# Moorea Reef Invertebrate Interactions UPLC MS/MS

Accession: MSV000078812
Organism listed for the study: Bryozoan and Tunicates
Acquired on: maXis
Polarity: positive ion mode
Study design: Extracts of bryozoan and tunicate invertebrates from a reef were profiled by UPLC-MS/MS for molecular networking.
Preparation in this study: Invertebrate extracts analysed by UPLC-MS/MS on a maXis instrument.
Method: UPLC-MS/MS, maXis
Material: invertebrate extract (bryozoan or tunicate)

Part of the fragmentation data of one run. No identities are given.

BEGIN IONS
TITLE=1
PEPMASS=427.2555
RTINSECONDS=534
78.009 28
90.971 26
106.072 29
158.970 25
164.985 51
178.998 61
179.139 34
180.977 100
182.009 32
184.970 29
194.996 69
196.004 25
196.975 70
198.011 51
198.989 67
211.006 29
213.006 52
215.008 37
216.967 26
229.002 51
231.000 27
231.972 25
247.059 27
248.017 27
264.061 26
303.123 28
360.256 29
427.250 26
END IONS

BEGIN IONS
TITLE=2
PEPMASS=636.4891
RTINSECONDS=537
96.045 25
100.075 28
106.051 27
121.097 28
123.081 26
147.109 25
148.121 23
207.140 26
226.947 84
235.206 23
251.168 34
283.270 29
286.146 28
295.189 42
324.234 28
325.198 24
325.270 35
330.271 30
338.339 100
339.342 37
378.665 27
500.220 23
500.425 30
613.792 24
622.490 25
633.445 29
634.448 33
634.569 34
END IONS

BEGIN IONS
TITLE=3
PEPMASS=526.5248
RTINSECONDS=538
140.139 7
186.050 7
200.924 6
239.040 6
240.225 8
242.245 15
255.231 7
256.036 7
256.259 39
257.267 8
258.137 7
270.247 6
270.278 20
274.277 7
279.922 6
283.262 100
284.261 14
285.261 6
288.918 6
289.296 6
297.278 38
298.286 6
311.292 23
312.295 12
313.300 9
453.766 7
456.851 7
457.217 6
END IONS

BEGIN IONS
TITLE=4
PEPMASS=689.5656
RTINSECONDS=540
63.932 22
147.111 21
184.070 42
205.126 29
213.163 22
226.944 22
239.877 21
245.227 20
277.173 22
288.921 22
294.280 25
300.285 21
305.095 21
313.328 23
316.660 21
355.253 59
384.294 20
386.297 20
403.741 23
516.497 34
517.515 42
534.518 91
535.528 95
538.458 41
548.547 66
636.438 100
685.229 34
685.544 23
END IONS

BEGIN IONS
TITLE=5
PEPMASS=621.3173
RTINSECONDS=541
70.902 21
133.121 18
144.070 22
161.137 22
186.124 17
205.050 19
213.161 20
215.144 28
223.050 60
271.201 50
279.114 38
283.259 17
297.145 21
311.295 20
313.335 23
313.370 23
335.173 48
338.337 19
340.359 39
397.078 18
453.122 25
454.108 17
509.187 100
510.187 57
514.231 24
563.288 18
565.238 48
618.487 17
END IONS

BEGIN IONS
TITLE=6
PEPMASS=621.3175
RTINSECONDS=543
117.070 23
120.965 24
144.066 27
193.038 22
207.097 24
215.142 24
223.049 52
246.987 21
272.203 25
277.167 23
279.115 78
297.131 23
313.325 31
323.235 22
335.197 34
340.351 35
350.283 25
352.905 24
426.748 23
429.406 22
439.334 27
453.120 67
509.183 100
510.192 35
560.512 23
565.252 27
619.410 28
621.316 24
END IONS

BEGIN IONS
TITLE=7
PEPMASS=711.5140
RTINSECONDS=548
68.938 13
93.077 17
99.083 15
135.051 13
156.033 12
178.020 13
187.154 13
215.174 13
241.188 21
242.196 12
258.219 21
259.199 13
270.286 12
346.297 13
360.323 12
418.358 14
516.503 13
532.445 12
556.469 64
558.482 43
558.527 15
559.487 23
570.520 18
636.430 15
654.442 100
655.452 46
656.454 22
684.457 17
END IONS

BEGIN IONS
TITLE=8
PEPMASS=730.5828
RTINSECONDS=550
60.090 28
95.085 35
100.970 23
121.105 24
149.132 35
175.154 23
179.177 23
181.186 27
184.072 98
230.166 26
233.115 31
265.138 33
265.245 36
272.262 30
274.254 32
305.155 25
336.335 33
339.288 100
340.290 43
367.311 23
392.294 35
537.509 26
561.025 25
577.526 34
580.465 32
688.229 24
727.477 37
728.519 24
END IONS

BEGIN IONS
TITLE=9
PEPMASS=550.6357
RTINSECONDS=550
104.104 80
107.084 75
133.100 80
137.060 58
142.941 60
158.958 62
165.085 82
180.093 85
182.079 95
223.133 65
241.114 83
245.133 72
251.130 57
279.151 62
296.301 60
298.348 67
327.296 67
361.162 100
366.911 55
390.255 77
474.951 75
476.326 57
485.104 62
511.286 63
516.457 62
532.266 58
548.544 60
549.081 80
END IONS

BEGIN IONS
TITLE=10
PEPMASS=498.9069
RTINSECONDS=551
101.062 15
125.039 12
158.964 34
204.759 9
212.229 10
226.950 100
227.216 5
230.248 14
293.282 10
295.220 9
296.143 16
308.139 8
309.258 6
320.676 3
322.185 6
322.863 12
342.160 10
356.238 19
378.263 8
413.353 11
436.275 8
443.316 8
455.352 3
481.353 9
494.546 8
495.817 10
496.501 15
497.293 14
END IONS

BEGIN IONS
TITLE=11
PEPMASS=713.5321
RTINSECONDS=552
120.965 11
156.044 17
184.071 22
242.193 15
247.274 11
300.279 11
319.161 13
330.239 10
353.425 11
402.300 11
500.496 11
538.469 12
540.474 21
541.475 16
556.466 19
557.478 14
557.512 10
558.485 100
558.539 19
559.492 40
560.491 12
573.489 10
654.448 71
655.451 38
656.449 11
710.660 12
711.443 12
711.499 16
END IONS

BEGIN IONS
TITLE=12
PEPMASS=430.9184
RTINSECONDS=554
107.086 28
111.125 34
140.955 30
145.101 35
158.963 100
161.133 33
184.075 44
203.050 33
226.948 58
229.033 30
233.039 21
257.292 9
263.128 34
265.080 23
301.252 21
311.290 21
316.927 4
390.048 16
415.244 19
429.180 24
END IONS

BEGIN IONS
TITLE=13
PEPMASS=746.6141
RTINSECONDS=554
124.998 8
162.910 6
165.085 7
166.160 6
181.993 8
184.073 100
184.970 10
185.076 26
186.100 7
200.122 9
226.952 10
240.130 7
281.125 7
307.299 7
335.173 10
336.923 6
362.932 6
363.183 9
389.208 7
389.273 7
548.797 7
563.537 11
590.489 8
591.524 8
709.355 6
725.604 7
734.547 6
744.542 11
END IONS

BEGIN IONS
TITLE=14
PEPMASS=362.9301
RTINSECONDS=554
90.975 39
137.037 25
143.081 30
158.961 100
159.114 42
170.101 38
177.097 31
206.194 38
226.954 45
248.129 27
249.884 42
263.150 28
267.215 36
303.161 46
304.954 11
305.179 24
360.048 4
361.158 20
361.275 26
361.280 38
361.378 33
END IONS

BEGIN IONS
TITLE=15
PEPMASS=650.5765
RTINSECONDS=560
158.964 13
159.082 11
181.122 10
186.121 12
189.167 12
213.123 10
226.951 34
240.969 10
245.068 12
265.275 13
278.288 11
280.299 11
351.310 13
369.297 11
381.885 11
468.855 10
494.521 13
515.473 11
522.524 11
528.474 11
530.501 10
624.816 13
635.526 11
647.380 17
647.579 14
647.620 14
648.387 19
650.568 100
END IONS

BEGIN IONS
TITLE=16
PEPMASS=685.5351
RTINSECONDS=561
93.071 13
105.074 10
123.117 11
163.143 22
163.169 11
169.997 12
170.059 12
179.179 10
257.237 15
281.265 10
286.186 10
291.150 12
335.334 12
435.237 10
510.778 10
512.476 24
524.481 14
530.489 100
531.502 29
532.492 12
534.498 23
535.566 10
541.487 13
542.493 24
543.496 22
546.539 14
547.507 13
574.809 13
END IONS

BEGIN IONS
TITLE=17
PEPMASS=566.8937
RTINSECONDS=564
48.062 23
93.108 22
102.091 17
104.066 20
125.002 18
131.069 18
157.121 17
158.964 56
175.147 18
184.073 19
226.951 100
227.138 18
228.955 17
255.229 21
256.262 23
282.285 18
284.304 21
296.267 18
299.040 17
310.313 22
424.229 17
439.756 19
461.332 19
476.384 29
478.308 18
563.387 18
564.470 17
564.522 30
END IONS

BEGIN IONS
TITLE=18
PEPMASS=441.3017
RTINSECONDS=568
113.049 27
122.977 18
131.087 33
158.958 22
184.067 22
193.121 35
195.845 23
219.140 49
278.281 42
315.154 100
316.155 30
317.160 29
335.774 30
359.248 20
363.263 30
369.224 32
372.168 23
376.231 36
390.845 27
391.207 31
398.436 37
400.379 25
401.347 31
424.364 29
439.255 27
439.340 35
END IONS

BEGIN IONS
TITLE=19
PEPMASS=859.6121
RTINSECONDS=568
155.110 4
173.010 3
184.075 6
189.165 3
280.722 4
405.758 3
415.177 7
439.464 3
441.296 100
442.298 26
443.298 5
471.241 18
473.242 3
527.302 11
528.292 5
563.225 4
581.246 7
581.365 3
582.267 4
583.251 3
606.516 4
637.298 5
675.350 4
700.778 4
731.418 3
770.870 3
794.619 3
857.667 3
END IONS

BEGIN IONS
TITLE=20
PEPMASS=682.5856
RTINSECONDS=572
120.965 43
148.019 47
163.985 44
177.158 48
189.161 70
204.102 50
205.192 47
226.949 51
271.242 49
296.215 45
323.228 50
340.253 48
361.347 52
382.405 45
434.884 51
469.906 53
506.494 51
512.478 90
529.480 55
530.486 62
531.493 56
541.473 45
544.507 57
546.526 51
626.453 100
628.486 48
679.469 45
680.445 56
END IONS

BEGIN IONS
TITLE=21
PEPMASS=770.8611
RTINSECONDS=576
134.998 14
143.081 17
168.070 13
184.071 100
184.097 15
205.121 14
226.949 85
294.939 21
295.169 13
330.004 14
342.340 13
362.925 43
364.258 15
379.304 13
390.320 16
391.282 14
408.025 16
430.912 27
431.918 13
440.278 14
450.316 14
454.303 13
563.534 13
613.521 14
709.468 13
709.514 26
754.588 13
768.588 15
END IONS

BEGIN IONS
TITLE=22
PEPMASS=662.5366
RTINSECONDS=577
145.106 27
148.012 30
156.040 29
184.070 29
189.159 27
226.954 54
245.230 24
250.244 41
265.251 24
267.247 24
299.263 33
303.153 25
325.165 28
336.923 25
350.294 34
391.329 27
437.248 27
488.486 49
489.483 29
503.763 25
506.491 84
507.499 100
520.526 34
521.051 35
542.524 25
587.471 27
595.448 28
660.549 27
END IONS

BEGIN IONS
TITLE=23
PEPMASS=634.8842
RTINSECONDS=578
90.972 11
110.950 8
158.964 10
160.968 12
175.143 10
201.127 11
217.209 9
226.950 100
227.951 27
230.166 13
255.151 10
265.267 10
293.111 13
294.939 19
318.315 11
324.233 8
326.335 9
353.248 10
354.168 8
363.930 14
387.184 9
430.923 9
517.442 9
559.480 10
631.338 8
631.399 9
631.563 9
632.586 11
END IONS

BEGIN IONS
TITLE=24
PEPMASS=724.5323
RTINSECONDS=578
109.100 31
120.964 50
147.111 31
163.142 27
164.008 100
190.941 25
197.133 25
205.198 31
226.950 40
255.211 25
313.183 29
337.210 25
361.210 31
398.323 30
420.349 29
441.295 27
475.774 27
476.169 27
539.493 31
554.477 43
561.527 38
572.495 80
681.482 59
682.477 32
718.797 31
721.478 33
722.494 43
724.531 42
END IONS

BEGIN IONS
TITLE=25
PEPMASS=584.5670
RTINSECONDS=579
114.062 19
158.960 28
175.035 25
194.117 22
199.140 22
207.102 21
242.935 21
256.263 100
257.268 21
277.219 24
283.263 26
283.306 20
284.289 26
285.288 27
300.284 56
304.258 21
309.986 20
311.292 49
318.292 23
333.324 20
339.284 27
345.319 23
416.378 21
532.250 21
566.541 37
581.448 20
582.552 39
582.851 22
END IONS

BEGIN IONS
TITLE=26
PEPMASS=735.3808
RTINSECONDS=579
104.110 14
111.076 11
132.099 12
184.070 22
201.155 11
226.950 14
245.226 10
245.868 13
246.108 12
251.236 11
271.202 10
272.237 19
285.822 12
291.204 13
339.289 20
377.230 12
432.311 10
459.333 12
556.506 17
622.533 11
638.846 13
676.444 11
699.209 18
707.499 13
717.496 12
733.499 43
733.618 13
735.374 100
END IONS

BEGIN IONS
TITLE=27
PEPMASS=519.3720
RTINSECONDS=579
70.079 28
111.044 26
181.893 24
193.096 37
208.059 33
244.986 28
268.272 22
295.110 27
295.141 27
297.822 23
328.844 23
339.830 29
371.170 23
377.311 34
382.315 23
383.284 23
387.231 25
392.332 23
407.238 49
408.241 29
410.333 22
451.206 28
471.808 25
479.211 26
516.216 22
517.453 47
517.505 29
519.364 100
END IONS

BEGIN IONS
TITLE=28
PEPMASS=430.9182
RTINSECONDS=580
90.982 12
92.118 9
111.045 20
113.941 13
134.066 10
149.130 14
158.963 100
159.066 12
205.118 11
207.105 11
213.015 13
226.951 58
268.174 19
277.269 16
298.338 13
311.307 13
317.149 12
319.150 13
331.153 12
349.137 14
363.243 12
363.281 10
373.221 14
377.157 12
394.241 11
428.322 9
429.249 13
429.321 10
END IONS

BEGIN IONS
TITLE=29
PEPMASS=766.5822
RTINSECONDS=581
129.068 21
137.088 21
175.154 30
178.027 22
184.072 100
185.076 41
223.129 25
226.952 72
227.947 25
290.255 24
293.224 25
346.318 24
362.927 59
378.278 31
379.283 26
388.285 24
389.301 100
392.309 27
430.915 31
531.315 24
595.286 25
614.609 22
623.562 22
709.510 42
717.497 53
764.438 22
764.497 32
764.536 30
END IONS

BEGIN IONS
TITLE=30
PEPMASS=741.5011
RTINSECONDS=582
107.084 15
121.098 18
131.071 13
181.996 16
184.075 39
226.950 34
263.185 13
277.180 13
330.256 15
333.311 14
342.215 18
361.270 16
363.287 34
364.290 18
365.301 13
395.324 14
404.925 15
441.412 13
470.251 14
491.349 14
545.456 14
549.491 15
582.484 23
683.546 17
685.497 17
739.496 16
739.656 15
741.492 100
END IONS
